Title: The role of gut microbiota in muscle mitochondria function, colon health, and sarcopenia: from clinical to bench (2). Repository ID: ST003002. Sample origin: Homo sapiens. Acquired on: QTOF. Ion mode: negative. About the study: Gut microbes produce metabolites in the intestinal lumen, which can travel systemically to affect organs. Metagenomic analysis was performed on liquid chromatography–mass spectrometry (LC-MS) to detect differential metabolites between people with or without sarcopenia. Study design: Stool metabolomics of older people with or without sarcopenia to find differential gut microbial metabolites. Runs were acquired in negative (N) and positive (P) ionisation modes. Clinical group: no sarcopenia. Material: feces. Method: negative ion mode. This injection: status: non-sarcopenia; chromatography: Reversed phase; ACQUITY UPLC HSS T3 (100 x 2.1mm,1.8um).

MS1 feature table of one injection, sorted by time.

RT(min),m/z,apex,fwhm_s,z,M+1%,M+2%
4.90,257.166,4.4e2,6,-,-,-
4.90,289.191,4.0e2,5,-,-,-
4.92,177.845,5.8e2,79,-,-,-
4.93,337.120,5.7e2,3,-,-,-
4.93,349.176,3.8e2,4,-,-,-
4.93,254.948,3.0e2,3,-,-,-
4.94,247.097,4.6e2,2,-,-,-
4.94,609.327,3.4e2,11,-,-,-
4.94,367.175,7.0e2,3,-,-,-
4.95,194.956,4.0e2,23,-,-,-
4.97,223.841,7.8e2,63,-,-,-
4.97,339.108,5.8e2,3,-,-,-
4.98,139.113,5.6e2,4,-,-,-
4.98,220.846,5.4e2,122,-,-,-
4.98,363.945,5.2e2,9,-,-,-
4.98,469.232,4.5e2,3,-,-,-
4.98,325.977,4.1e2,4,-,-,-
4.99,223.095,5.0e2,5,-,-,-
4.99,127.871,4.6e2,34,-,-,-
4.99,413.163,4.2e2,10,-,-,-
4.99,201.889,3.9e2,29,-,-,-
5.00,255.066,6.8e2,3,-,-,-
5.00,155.107,2.7e2,7,-,-,-
5.01,201.802,9.3e2,116,-,-,-
5.01,113.989,4.0e2,36,-,-,-
5.01,119.037,3.1e2,10,-,-,-
5.02,127.113,3.2e2,3,-,-,-
5.03,183.103,5.4e2,3,-,-,-
5.03,245.139,2.5e2,5,-,-,-
5.04,122.894,3.2e2,14,-,-,-
5.06,273.170,4.0e2,5,-,-,-
5.06,247.155,3.9e2,22,-,-,-
5.08,254.948,3.4e2,18,-,-,-
5.09,301.201,2.6e2,3,-,-,-
5.10,179.841,5.5e2,64,-,-,-
5.10,565.320,4.6e2,4,-,-,-
5.11,201.025,5.1e2,40,-,-,-
5.12,429.194,4.1e2,2,-,-,-
5.12,532.273,3.9e2,2,-,-,-
5.14,467.264,5.5e2,5,-,-,-
5.14,158.847,4.2e2,22,-,-,-
5.15,390.058,5.8e2,3,-,-,-
5.16,349.084,5.7e2,3,-,-,-
5.16,173.083,5.3e2,2,-,-,-
5.17,447.204,5.7e2,5,-,-,-
5.17,213.113,4.6e2,18,-,-,-
5.17,245.895,3.9e2,20,-,-,-
5.18,115.077,1.0e3,4,-,-,-
5.18,166.866,4.7e2,58,-,-,-
5.19,253.827,4.0e2,32,-,-,-
5.19,466.255,3.6e2,2,-,-,-
5.19,122.894,3.1e2,5,-,-,-
5.20,393.194,5.7e2,6,-,-,-
5.20,268.953,3.3e2,6,-,-,-
5.21,377.124,5.8e2,3,-,-,-
5.21,82.954,5.8e2,226,-,-,-
5.22,241.144,4.5e2,47,-,-,-
5.22,103.921,3.1e2,6,-,-,-
5.23,195.769,4.3e2,3,-,-,-
5.23,222.831,6.7e2,127,-,-,-
5.23,363.941,3.1e2,10,-,-,-
5.23,261.813,2.5e2,6,-,-,-
5.24,629.259,4.0e2,2,-,-,-
5.24,173.013,4.0e2,25,-,-,-
5.26,431.181,2.8e2,2,-,-,-
5.27,194.928,1.0e3,34,-,-,-
5.27,437.220,8.9e2,3,-,-,-
5.27,168.030,6.5e2,10,-,-,-
5.27,562.084,5.8e2,2,-,-,-
5.27,486.221,4.9e2,2,-,-,-
5.28,605.296,6.8e2,4,1,40,-
5.28,249.978,3.7e2,5,-,-,-
5.28,381.228,3.3e2,3,-,-,-
5.29,188.071,8.6e2,3,-,-,-
5.30,245.895,3.8e2,4,-,-,-
5.30,299.979,3.3e2,6,-,-,-
5.30,981.015,3.3e2,17,-,-,-
5.30,184.877,2.6e2,3,-,-,-
5.31,203.832,7.0e2,63,-,-,-
5.32,373.187,3.5e2,3,-,-,-
5.33,467.264,6.0e2,2,-,-,-
5.33,421.258,5.6e2,4,-,-,-
5.33,317.150,3.1e2,10,-,-,-
5.33,291.936,4.6e2,4,-,-,-
5.34,285.979,5.7e2,3,-,-,-
5.34,283.005,5.2e2,4,-,-,-
5.34,373.052,5.1e2,2,-,-,-
5.34,293.932,3.2e2,2,-,-,-
5.35,400.070,8.9e2,3,-,-,-
5.35,269.010,8.8e2,4,-,-,-
5.35,285.035,6.4e2,3,-,-,-
5.35,105.071,6.3e2,3,-,-,-
5.35,312.998,6.2e2,3,-,-,-
5.35,209.016,5.9e2,3,-,-,-
5.35,313.896,5.2e2,4,-,-,-
5.35,487.142,4.5e2,2,-,-,-
5.35,344.996,4.3e2,3,-,-,-
5.36,103.977,3.6e2,6,-,-,-
5.36,119.037,3.2e2,10,-,-,-
5.37,198.808,3.5e2,5,-,-,-
5.37,268.954,3.2e2,16,-,-,-
5.38,273.076,8.8e2,4,-,-,-
5.38,297.983,5.6e2,28,-,-,-
5.38,547.326,3.3e2,2,-,-,-
5.38,381.227,3.1e2,2,-,-,-
5.39,319.190,6.1e2,3,-,-,-
5.39,387.193,5.8e2,3,-,-,-
5.39,605.294,5.2e2,3,-,-,-
5.41,174.121,7.0e2,21,-,-,-
5.41,343.212,5.6e2,4,-,-,-
5.41,414.212,5.0e2,2,-,-,-
5.42,299.979,3.1e2,8,-,-,-
5.43,407.279,8.9e2,3,-,-,-
5.43,443.256,3.9e2,2,-,-,-
5.44,211.000,3.6e2,8,-,-,-
5.44,201.889,3.6e2,9,-,-,-
5.44,184.877,2.8e2,4,-,-,-
5.48,181.123,5.1e2,5,-,-,-
5.48,158.847,3.4e2,5,-,-,-
5.49,201.834,9.7e2,67,-,-,-
5.50,285.112,5.7e2,2,-,-,-
5.50,215.129,4.0e2,4,-,-,-
5.50,254.949,3.3e2,7,-,-,-
5.51,261.170,4.6e2,7,-,-,-
5.51,206.975,2.5e2,4,-,-,-
5.52,138.020,3.2e2,5,-,-,-
5.53,387.202,5.1e2,3,-,-,-
5.53,405.263,3.3e2,4,-,-,-
5.53,197.930,3.0e2,7,-,-,-
5.53,125.874,5.5e2,26,-,-,-
5.56,611.341,3.9e2,4,-,-,-
5.58,268.954,4.0e2,13,-,-,-
5.58,168.914,3.2e2,8,-,-,-
5.58,467.264,6.2e2,3,-,-,-
5.58,258.819,4.2e2,62,-,-,-
5.58,119.037,3.2e2,7,-,-,-
5.59,217.851,4.5e2,63,-,-,-
5.61,371.189,8.1e2,4,-,-,-
5.61,184.877,2.9e2,5,-,-,-
5.62,195.933,1.0e3,107,-,-,-
5.63,199.763,3.2e2,3,-,-,-
5.63,197.118,3.0e2,4,-,-,-
5.63,363.941,2.9e2,14,-,-,-
5.64,243.160,4.3e2,39,-,-,-
5.65,172.994,9.8e2,4,-,-,-
5.65,253.826,3.9e2,28,-,-,-
5.65,218.006,3.1e2,29,-,-,-
5.66,127.113,9.6e2,35,-,-,-
5.67,254.948,4.0e2,23,-,-,-
5.68,363.180,4.0e2,3,-,-,-
5.68,466.265,3.7e2,4,-,-,-
5.70,119.037,3.2e2,5,-,-,-
5.71,78.959,3.1e2,9,-,-,-
5.71,211.000,2.8e2,10,-,-,-
5.72,255.159,3.7e2,12,-,-,-
5.74,364.940,1.0e3,4,-,-,-
5.74,218.080,6.1e2,3,-,-,-
5.74,116.051,4.5e2,2,-,-,-
5.74,611.343,3.9e2,2,-,-,-
5.74,110.984,2.6e2,4,-,-,-
5.75,366.938,7.8e2,3,-,-,-
5.75,183.139,5.3e2,4,-,-,-
5.75,286.102,5.3e2,2,-,-,-
5.75,193.816,5.0e2,144,-,-,-
5.75,220.094,4.6e2,2,-,-,-
5.76,216.880,4.0e2,20,-,-,-
5.77,445.188,8.2e2,4,-,-,-
5.78,283.118,5.5e2,2,-,-,-
5.79,443.173,4.4e2,2,-,-,-
5.79,411.274,4.3e2,2,-,-,-
5.82,635.306,3.8e2,2,-,-,-
5.82,645.291,3.5e2,2,-,-,-
5.85,461.948,7.9e2,3,-,-,-
5.85,395.080,5.8e2,3,-,-,-
5.85,342.097,4.3e2,3,-,-,-
5.85,595.232,3.9e2,2,-,-,-
5.86,429.194,9.5e2,4,-,-,-
5.86,253.123,6.5e2,3,-,-,-
5.86,443.255,6.5e2,4,-,-,-
5.86,119.037,2.8e2,3,-,-,-
5.87,329.232,5.4e2,5,-,-,-
5.87,405.263,3.9e2,6,-,-,-
5.87,253.828,2.9e2,4,-,-,-
5.89,409.258,4.5e2,2,-,-,-
5.91,215.166,3.4e2,3,-,-,-
5.91,182.930,3.1e2,4,-,-,-
5.91,467.273,2.7e2,3,-,-,-
5.92,257.175,4.7e2,27,-,-,-
5.92,353.102,3.6e2,3,-,-,-
5.92,184.876,3.3e2,4,-,-,-
5.93,520.908,3.0e2,4,-,-,-
5.96,609.327,4.1e2,5,-,-,-
5.96,173.013,3.8e2,44,-,-,-
5.97,256.822,5.3e2,88,-,-,-
5.97,253.826,3.1e2,4,-,-,-
5.97,270.974,2.7e2,7,-,-,-
5.97,981.016,3.4e2,12,-,-,-
5.98,418.113,5.8e2,3,-,-,-
5.98,447.285,4.9e2,2,-,-,-
5.98,269.136,3.7e2,11,-,-,-
